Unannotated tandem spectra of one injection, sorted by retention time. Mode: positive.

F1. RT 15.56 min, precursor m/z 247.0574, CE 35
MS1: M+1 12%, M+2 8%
strong (>30%): 85.9514 229.0282
medium (5-30%): 146.9599 183.2360 187.1880 192.8517 198.9962 200.9590 224.2025 228.2689 231.8529
weak (<5%): 101.8985 137.1621 145.0632 150.0539 159.0397 161.0727 202.9063

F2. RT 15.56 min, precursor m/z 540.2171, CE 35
strong (>30%): 183.8777 331.2482 332.0876 348.1949 359.7278 377.8973 406.1477 411.2308 443.1600 449.8734 486.3954 508.1896 522.4773
medium (5-30%): 353.8847 436.2755 453.0699 457.2097 504.3400

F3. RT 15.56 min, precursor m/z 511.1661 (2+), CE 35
strong (>30%): 276.8954 285.1046 298.9927 303.1859 319.1229 335.1305 358.7057 361.6899 362.9668 377.2921 394.6832 407.0651 413.0381 451.2404 464.7789 475.4609 492.9431
medium (5-30%): 395.3124

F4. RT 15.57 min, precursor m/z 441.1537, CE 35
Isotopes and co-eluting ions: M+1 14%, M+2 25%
strong (>30%): 395.0609
medium (5-30%): 307.1246 349.1469 377.0273
weak (<5%): 247.1510 293.1229 331.0480 422.3821 423.1098

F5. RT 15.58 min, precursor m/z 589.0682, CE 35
strong (>30%): 409.0583 427.0096
medium (5-30%): 276.9672 306.9786 337.0159 367.0673 390.9813 397.1008 571.0261
weak (<5%): 289.0177 319.1560 373.1409 381.1899

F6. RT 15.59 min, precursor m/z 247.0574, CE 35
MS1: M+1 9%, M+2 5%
strong (>30%): 86.0555 229.1965
medium (5-30%): 134.0251 144.9963 187.0533 201.0618 219.1133 232.1167
weak (<5%): 157.2007 170.9384 173.0106 176.0855 199.0282

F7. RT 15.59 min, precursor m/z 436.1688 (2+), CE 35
strong (>30%): 332.0674
medium (5-30%): 228.0804
weak (<5%): 232.0619 662.8784

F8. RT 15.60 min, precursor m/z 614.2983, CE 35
strong (>30%): 270.8995 290.3112 356.3751 408.8997 419.9916 421.9973 438.2180 452.0776 480.2291 484.4250 485.3750 498.5307 524.5140 527.5872 541.3561 551.9944 577.9586 597.5432

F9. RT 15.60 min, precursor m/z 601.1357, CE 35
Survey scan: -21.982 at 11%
strong (>30%): 409.0516 425.1825 583.1301
medium (5-30%): 215.1009 277.0159 285.1691 305.0760 391.8555 392.9850 397.0570 403.0491 407.4081 420.8575 439.0691 502.7430 514.0859 579.7875 582.3552

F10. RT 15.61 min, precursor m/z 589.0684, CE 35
strong (>30%): 409.1096 427.0950
medium (5-30%): 277.0533 306.9287 336.9020 367.0557 390.9654 397.0818 571.0999
weak (<5%): 318.9947 373.0215 381.0736

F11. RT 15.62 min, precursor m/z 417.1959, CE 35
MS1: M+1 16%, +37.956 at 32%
strong (>30%): 208.7976 313.0920 325.0729 370.7021 381.1446 399.1057
medium (5-30%): 130.0493 145.0799 170.0796 197.9700 213.0819 270.1524 284.2343 301.3075 355.1393 369.1574 397.0063 398.3001

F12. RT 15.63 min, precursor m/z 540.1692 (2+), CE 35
strong (>30%): 369.5035 379.1541 434.8374 442.9148 478.9044 494.1110 522.6940 531.5984 662.1565 663.2130
medium (5-30%): 285.7453 332.1337 366.7131 377.0955 396.2283 454.5802 496.0278 1042.4026

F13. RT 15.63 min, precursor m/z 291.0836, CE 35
strong (>30%): 245.1682 273.1841
medium (5-30%): 130.0071 155.0239 171.2155 185.0795 189.0558 201.0435 203.2042 210.0846 217.1379 228.9935 231.0224 248.7394 254.8821 261.0505 267.1808 270.1336

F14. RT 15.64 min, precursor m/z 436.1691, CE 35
strong (>30%): 332.0564
medium (5-30%): 228.1090
weak (<5%): 232.1624

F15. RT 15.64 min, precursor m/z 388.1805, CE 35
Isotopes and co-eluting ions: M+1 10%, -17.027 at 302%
strong (>30%): 208.9688 325.0760 370.9700
medium (5-30%): 144.8695 162.9608 208.2509 226.0577 370.1723
weak (<5%): 126.9287 283.9481 299.7144 342.0497 343.2386 368.0386 369.3965

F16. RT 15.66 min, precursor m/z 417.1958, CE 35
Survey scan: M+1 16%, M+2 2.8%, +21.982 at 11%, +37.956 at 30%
strong (>30%): 313.2647 371.1775 394.0793 399.0606
medium (5-30%): 162.9859 231.1176 256.8047 283.0817 296.8802 318.1306 325.0321 326.9105 345.0249 356.9234 364.0315 397.1102 400.2363 407.7654

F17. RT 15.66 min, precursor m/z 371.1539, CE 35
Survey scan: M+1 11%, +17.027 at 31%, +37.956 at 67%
strong (>30%): 325.1241 353.1552
medium (5-30%): 144.9113 237.0146 240.9861 267.0356 271.0543 280.8757 289.8735 293.3172 309.0912 327.0189 328.1659 347.9476 352.3294 355.1292
weak (<5%): 111.1201 290.7134

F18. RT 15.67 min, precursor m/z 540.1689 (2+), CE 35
strong (>30%): 288.8007 332.1766 406.1253 435.0731 459.0571 493.9834 662.7339
medium (5-30%): 209.2273 316.0236 331.3009 349.0874 361.2291 369.7192 382.2329 407.2766 440.8646 444.5535 450.8322

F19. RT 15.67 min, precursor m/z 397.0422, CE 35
strong (>30%): 248.9511 261.0088 262.9383 280.9282 306.9810 335.0462 351.0433 379.0367
medium (5-30%): 273.0234 289.1143 309.0162 350.3564 361.0107 378.4131
weak (<5%): 216.8988 277.0943 278.8333 291.0983

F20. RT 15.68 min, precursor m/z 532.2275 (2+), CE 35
strong (>30%): 325.0690 362.2050 398.0834 399.1457 496.9467
medium (5-30%): 272.1379 278.9995 309.0527 313.3987 329.6197 341.0269 370.9768 392.1499 396.0354 396.9260 403.5794 437.4719 514.9323

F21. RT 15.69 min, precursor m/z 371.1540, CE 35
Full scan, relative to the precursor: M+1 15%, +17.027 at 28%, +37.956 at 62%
strong (>30%): 162.9854 236.9827 325.1125 353.0452 355.2171
medium (5-30%): 208.9825 238.9816 254.9235 280.0887 280.9404 289.3518 290.0819 309.1254 311.0034 327.9626 348.1058 352.2460 354.1850

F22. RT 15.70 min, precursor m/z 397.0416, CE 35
strong (>30%): 248.9214 260.9485 263.0298 280.9390 306.8727 335.0849 351.1056 379.0081
medium (5-30%): 273.0376 289.0614 309.0851 337.0089 360.9373
weak (<5%): 216.9623 277.1245 291.0749 333.0638 353.2289

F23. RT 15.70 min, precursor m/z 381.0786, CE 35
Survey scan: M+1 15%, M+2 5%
strong (>30%): 201.0055 219.0343 363.1384
medium (5-30%): 201.9970 220.0607 290.8143 345.2109 364.2317
weak (<5%): 233.1250 277.7756 319.0607 334.3075 335.1391

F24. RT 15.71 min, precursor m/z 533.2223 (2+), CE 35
strong (>30%): 362.2584 397.1487 398.9838
medium (5-30%): 250.7175 266.9774 279.0380 282.3092 309.1971 325.1534 341.2101 369.1055 371.0001 381.3864 510.3299 512.9744 515.3195
weak (<5%): 312.7712 488.8345

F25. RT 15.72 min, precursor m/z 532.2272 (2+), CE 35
strong (>30%): 398.1872
medium (5-30%): 175.0097 277.1096 278.0874 308.2712 370.0071 394.1129 397.1728 400.7491 432.2434 472.1616 497.1623 514.0196
weak (<5%): 289.9803 307.5298 351.3948 399.1456 470.5919

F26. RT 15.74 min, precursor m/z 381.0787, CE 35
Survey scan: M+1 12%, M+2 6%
strong (>30%): 201.0226 218.9738 363.1391
medium (5-30%): 247.1545 252.1242 276.2856 276.9572 291.0582 335.1670 337.0969 345.0365 362.0486
weak (<5%): 161.9702 255.1305 293.3644 319.1772

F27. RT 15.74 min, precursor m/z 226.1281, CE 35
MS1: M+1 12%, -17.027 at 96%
strong (>30%): 208.8988
medium (5-30%): 163.0912 208.2309
weak (<5%): 180.0461

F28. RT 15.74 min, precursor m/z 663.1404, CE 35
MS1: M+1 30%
strong (>30%): 455.1386
weak (<5%): 437.1412 453.9078 501.1403 626.8782

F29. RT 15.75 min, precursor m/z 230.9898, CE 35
strong (>30%): 143.1752 185.0160 212.9245
medium (5-30%): 133.1680 136.8183 159.0704 175.0876 183.1873 195.0671 196.0114 199.1234 203.0154
weak (<5%): 147.1047 153.1126 168.8465

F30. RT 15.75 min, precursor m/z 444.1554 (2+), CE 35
strong (>30%): 340.2863
weak (<5%): 317.2487 341.1896 471.1234

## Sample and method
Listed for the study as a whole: Petroselinum crispum, blank sample
Mass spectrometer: LTQ-FT (Thermo Fisher Scientific)
Sample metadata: cultivar: Paramount; tissue: shoot; treatment: cultivation shelf grown; organism: Petroselinum crispum
Project: LC-MS analysis of parsley
